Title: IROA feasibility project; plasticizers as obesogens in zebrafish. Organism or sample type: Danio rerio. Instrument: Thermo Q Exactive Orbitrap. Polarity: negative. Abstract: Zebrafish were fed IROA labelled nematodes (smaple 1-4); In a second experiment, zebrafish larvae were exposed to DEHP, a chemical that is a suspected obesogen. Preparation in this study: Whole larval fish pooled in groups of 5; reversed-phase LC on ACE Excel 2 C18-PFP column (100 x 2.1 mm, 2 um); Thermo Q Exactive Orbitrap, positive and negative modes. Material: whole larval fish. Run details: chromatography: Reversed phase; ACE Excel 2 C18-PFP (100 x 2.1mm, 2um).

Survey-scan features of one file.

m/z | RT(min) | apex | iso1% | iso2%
92.025 | 6.02 | 8.0e4 | - | -
187.108 | 6.02 | 5.0e4 | - | -
78.958 | 6.02 | 2.5e4 | - | -
162.839 | 6.02 | 2.2e4 | - | -
185.020 | 6.03 | 2.5e4 | - | -
162.042 | 6.03 | 4.3e4 | - | -
207.040 | 6.03 | 4.3e4 | - | -
103.999 | 6.03 | 2.6e4 | - | -
92.025 | 6.03 | 8.1e4 | - | -
164.058 | 6.03 | 6.8e4 | - | -
208.048 | 6.03 | 5.2e4 | - | -
157.979 | 6.03 | 2.2e4 | - | -
206.032 | 6.04 | 8.2e4 | - | -
100.988 | 6.04 | 5.2e4 | - | -
155.010 | 6.05 | 4.3e4 | - | -
174.004 | 6.05 | 3.3e4 | - | -
131.035 | 6.05 | 1.4e5 | - | -
100.988 | 6.07 | 4.6e4 | - | -
99.019 | 6.07 | 8.1e4 | - | -
298.916 | 6.07 | 2.9e4 | - | -
465.020 | 6.08 | 2.4e4 | - | -
303.049 | 6.09 | 1.6e5 | 11 | 37
379.050 | 6.09 | 1.2e5 | 17 | -
397.030 | 6.09 | 1.1e5 | 16 | -
557.135 | 6.09 | 4.2e4 | - | -
368.085 | 6.09 | 3.2e4 | - | -
311.063 | 6.09 | 2.5e4 | - | -
447.038 | 6.09 | 2.3e4 | - | -
135.030 | 6.09 | 1.3e5 | - | -
535.154 | 6.09 | 1.3e5 | 23 | -
313.078 | 6.09 | 1.2e5 | 13 | -
269.089 | 6.09 | 6.5e4 | 10 | -
158.009 | 6.09 | 4.7e4 | - | -
381.066 | 6.09 | 2.6e4 | - | -
112.004 | 6.09 | 1.2e5 | - | -
89.075 | 6.09 | 9.2e4 | - | -
146.010 | 6.09 | 6.6e4 | - | -
403.048 | 6.09 | 6.4e4 | - | -
115.999 | 6.09 | 6.1e4 | - | -
365.051 | 6.09 | 5.3e4 | - | -
325.032 | 6.09 | 5.3e4 | 8 | 29
115.015 | 6.09 | 4.6e4 | - | -
100.988 | 6.09 | 4.4e4 | - | -
441.020 | 6.09 | 2.6e4 | - | -
92.025 | 6.10 | 9.3e4 | - | -
305.942 | 6.10 | 2.4e4 | - | -
231.025 | 6.10 | 3.5e4 | - | -
201.015 | 6.11 | 4.2e4 | - | -
99.019 | 6.13 | 8.0e4 | - | -
112.989 | 6.14 | 2.8e4 | - | -
92.025 | 6.14 | 9.3e4 | - | -
198.894 | 6.14 | 2.1e4 | - | -
148.025 | 6.15 | 1.3e5 | - | -
89.010 | 6.15 | 1.0e5 | - | -
89.075 | 6.16 | 1.3e5 | - | -
127.999 | 6.16 | 4.0e4 | - | -
316.039 | 6.16 | 2.9e4 | 36 | -
88.899 | 6.17 | 1.1e5 | - | -
101.024 | 6.17 | 5.1e4 | - | -
88.901 | 6.18 | 6.7e4 | - | -
227.054 | 6.18 | 5.1e4 | - | -
97.065 | 6.18 | 4.8e4 | - | -
89.010 | 6.19 | 9.8e4 | - | -
133.014 | 6.20 | 5.8e4 | - | -
237.087 | 6.21 | 1.4e5 | 15 | -
109.004 | 6.21 | 2.7e4 | - | -
362.050 | 6.22 | 2.1e4 | - | -
412.040 | 6.22 | 3.6e4 | - | -
112.989 | 6.22 | 3.1e4 | - | -
418.059 | 6.22 | 2.4e4 | - | -
350.071 | 6.23 | 1.3e5 | 17 | -
132.030 | 6.23 | 1.2e5 | 5 | -
318.060 | 6.23 | 5.1e4 | - | -
150.041 | 6.23 | 2.3e4 | - | -
75.008 | 6.23 | 1.1e5 | - | -
394.060 | 6.23 | 2.9e4 | - | -
89.075 | 6.23 | 1.1e5 | - | -
211.981 | 6.23 | 4.1e4 | - | -
173.020 | 6.23 | 2.1e4 | - | -
103.014 | 6.24 | 6.9e4 | - | -
215.031 | 6.24 | 2.7e4 | - | -
99.019 | 6.26 | 9.6e4 | - | -
137.981 | 6.26 | 2.4e4 | - | -
171.095 | 6.27 | 6.3e4 | - | -
228.051 | 6.27 | 2.8e4 | - | -
153.065 | 6.27 | 2.6e4 | - | -
138.031 | 6.27 | 1.1e5 | - | -
306.066 | 6.27 | 4.7e4 | - | -
97.004 | 6.27 | 4.6e4 | - | -
282.069 | 6.27 | 3.6e4 | - | -
368.036 | 6.27 | 3.5e4 | - | -
362.017 | 6.27 | 2.7e4 | - | -
300.049 | 6.28 | 1.5e5 | 9 | -
294.029 | 6.28 | 9.2e4 | 13 | -
169.088 | 6.28 | 8.9e4 | - | -
276.049 | 6.28 | 2.7e4 | - | -
344.038 | 6.28 | 2.5e4 | - | -
628.069 | 6.28 | 2.3e4 | - | -
115.051 | 6.28 | 2.3e4 | - | -
117.019 | 6.28 | 2.9e4 | - | -
